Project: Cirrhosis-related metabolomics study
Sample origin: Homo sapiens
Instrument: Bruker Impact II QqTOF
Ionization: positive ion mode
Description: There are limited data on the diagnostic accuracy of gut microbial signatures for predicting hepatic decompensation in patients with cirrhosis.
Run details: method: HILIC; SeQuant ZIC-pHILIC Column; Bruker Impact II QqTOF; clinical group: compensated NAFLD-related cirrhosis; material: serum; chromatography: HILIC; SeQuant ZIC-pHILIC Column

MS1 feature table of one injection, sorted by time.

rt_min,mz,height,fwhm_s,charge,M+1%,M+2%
33.14,166.098,5.5e2,6,-,-,-
33.15,419.315,5.1e2,7,-,-,-
33.19,108.045,4.1e2,12,-,-,-
33.21,159.066,7.8e2,54,-,-,-
33.21,251.988,7.6e2,66,-,-,-
33.21,391.285,6.0e2,15,-,-,-
33.21,255.195,5.4e2,13,-,-,-
33.22,681.481,1.6e3,15,1,33,-
33.22,110.061,6.7e2,84,-,-,-
33.22,211.170,4.6e2,13,-,-,-
33.22,155.108,4.1e2,5,-,-,-
33.23,137.072,5.9e2,34,-,-,-
33.23,163.133,5.5e2,8,-,-,-
33.26,117.092,4.7e2,12,-,-,-
33.27,344.228,6.5e2,34,-,-,-
33.27,100.076,5.7e2,11,-,-,-
33.27,168.073,5.0e2,11,-,-,-
33.27,101.060,3.9e2,6,-,-,-
33.31,296.118,6.7e2,15,-,-,-
33.31,255.231,4.9e2,8,-,-,-
33.34,297.242,6.4e2,26,-,-,-
33.37,239.149,5.8e2,17,-,-,-
33.40,339.345,8.4e2,65,-,-,-
33.40,172.134,5.2e2,21,-,-,-
33.40,113.072,4.6e2,10,-,-,-
33.40,493.152,4.0e2,9,-,-,-
33.43,663.451,1.0e3,8,-,-,-
33.43,376.344,7.2e2,12,-,-,-
33.44,162.078,6.1e2,7,-,-,-
33.45,144.983,3.9e2,7,-,-,-
33.47,241.216,6.6e2,14,-,-,-
33.48,124.040,5.9e2,10,-,-,-
33.48,345.204,5.0e2,8,-,-,-
33.50,376.341,7.1e2,21,-,-,-
33.50,89.071,5.4e2,8,-,-,-
33.50,172.134,5.2e2,21,-,-,-
33.50,244.192,5.1e2,4,-,-,-
33.50,682.484,4.9e2,5,-,-,-
33.50,251.183,4.7e2,15,-,-,-
33.50,419.314,4.3e2,13,-,-,-
33.51,124.088,8.2e2,68,-,-,-
33.51,89.060,7.7e2,21,-,-,-
33.51,255.233,5.5e2,11,-,-,-
33.52,123.056,1.0e3,16,-,-,-
33.52,211.170,7.0e2,23,-,-,-
33.52,227.174,4.4e2,8,-,-,-
33.54,229.200,5.4e2,13,-,-,-
33.54,101.060,5.0e2,8,-,-,-
33.58,528.272,4.1e2,15,-,-,-
33.63,124.040,6.1e2,15,-,-,-
33.63,119.090,5.1e2,13,-,-,-
33.65,297.279,9.3e2,49,-,-,-
33.66,628.374,9.7e2,65,-,-,-
33.69,167.108,4.5e2,11,-,-,-
33.69,561.313,4.3e2,11,-,-,-
33.69,314.148,3.9e2,8,-,-,-
33.70,185.117,4.1e2,6,-,-,-
33.72,758.570,7.3e2,22,-,-,-
33.72,493.153,5.4e2,10,-,-,-
33.76,73.065,6.4e2,34,-,-,-
33.77,420.332,8.5e2,71,-,-,-
33.77,297.243,7.6e2,45,-,-,-
33.77,332.289,3.6e2,8,-,-,-
33.77,133.106,6.4e2,14,-,-,-
33.79,269.211,6.6e2,49,-,-,-
33.79,147.115,5.3e2,25,-,-,-
33.79,89.071,5.1e2,9,-,-,-
33.81,313.143,1.5e3,176,-,-,-
33.81,296.117,5.7e2,8,-,-,-
33.81,309.226,5.4e2,23,-,-,-
33.82,269.248,6.7e2,59,-,-,-
33.82,325.310,5.6e2,18,-,-,-
33.82,227.170,5.1e2,7,-,-,-
33.85,137.072,6.7e2,32,-,-,-
33.85,376.345,5.8e2,9,-,-,-
33.85,239.149,6.4e2,9,-,-,-
33.85,696.929,4.2e2,18,-,-,-
33.89,347.196,7.6e2,75,-,-,-
33.89,348.311,6.2e2,40,-,-,-
33.89,283.228,5.7e2,7,-,-,-
33.89,101.059,5.1e2,10,-,-,-
33.89,126.068,4.6e2,9,-,-,-
33.92,391.285,6.3e2,17,-,-,-
33.92,255.232,6.0e2,26,-,-,-
33.93,128.083,6.6e2,20,-,-,-
33.93,172.135,6.3e2,10,-,-,-
33.96,382.083,7.2e2,93,-,-,-
33.96,200.165,4.8e2,14,-,-,-
33.97,163.134,6.9e2,39,-,-,-
33.97,153.067,6.1e2,42,-,-,-
33.99,133.105,6.4e2,13,-,-,-
34.01,339.342,6.8e2,18,-,-,-
34.01,226.075,5.3e2,23,-,-,-
34.02,251.990,6.4e2,39,-,-,-
34.02,126.069,4.9e2,8,-,-,-
34.05,141.114,7.3e2,65,-,-,-
34.08,281.248,4.3e2,13,-,-,-
34.12,239.149,7.0e2,27,-,-,-
34.12,493.153,4.9e2,6,-,-,-
34.14,251.186,7.0e2,27,-,-,-
34.14,229.199,6.2e2,21,-,-,-
34.15,347.196,7.6e2,75,-,-,-
34.15,332.290,5.8e2,12,-,-,-
34.15,723.938,5.2e2,79,-,-,-
34.15,314.148,5.2e2,10,-,-,-
34.17,664.459,8.4e2,156,-,-,-
34.17,325.310,6.0e2,13,-,-,-
34.17,163.075,4.2e2,7,-,-,-
34.18,682.489,6.2e2,60,-,-,-
34.19,210.085,7.6e2,7,-,-,-
34.19,758.571,4.2e2,8,-,-,-
34.21,696.930,4.2e2,22,-,-,-
34.21,244.191,5.4e2,6,-,-,-
34.21,388.256,5.0e2,9,-,-,-
34.26,89.060,7.2e2,8,-,-,-
34.28,296.118,9.0e2,24,-,-,-
34.28,124.040,6.4e2,6,-,-,-
34.31,283.263,8.1e2,24,-,-,-
34.31,181.073,7.8e2,62,-,-,-
34.31,168.071,6.3e2,43,-,-,-
34.34,172.134,5.1e2,10,-,-,-
34.34,628.373,7.2e2,10,-,-,-
34.34,89.071,5.9e2,25,-,-,-
34.34,426.209,4.9e2,10,-,-,-
34.34,493.156,3.9e2,11,-,-,-
34.41,101.071,4.9e2,13,-,-,-
34.41,227.172,6.2e2,13,-,-,-
34.41,200.166,4.9e2,11,-,-,-
34.45,282.100,1.5e3,32,-,-,-
34.45,360.319,5.0e2,16,-,-,-
34.45,162.077,6.1e2,22,-,-,-
34.48,382.081,5.7e2,41,-,-,-
34.48,113.071,5.5e2,15,-,-,-
34.51,391.285,6.2e2,27,-,-,-
34.51,181.072,5.8e2,14,-,-,-
34.54,117.091,6.5e2,7,-,-,-
34.54,528.275,4.6e2,6,-,-,-
34.57,193.144,5.4e2,6,-,-,-
34.57,155.107,4.7e2,4,-,-,-
34.58,347.194,6.5e2,22,-,-,-
34.58,211.169,5.5e2,15,-,-,-
34.62,419.317,5.4e2,29,-,-,-
34.62,629.380,4.7e2,6,-,-,-
34.63,283.263,9.7e2,12,-,-,-
34.67,416.214,8.7e2,8,-,-,-
34.68,344.226,6.5e2,67,-,-,-
34.71,226.180,6.7e2,9,-,-,-
34.76,132.122,4.5e2,10,-,-,-
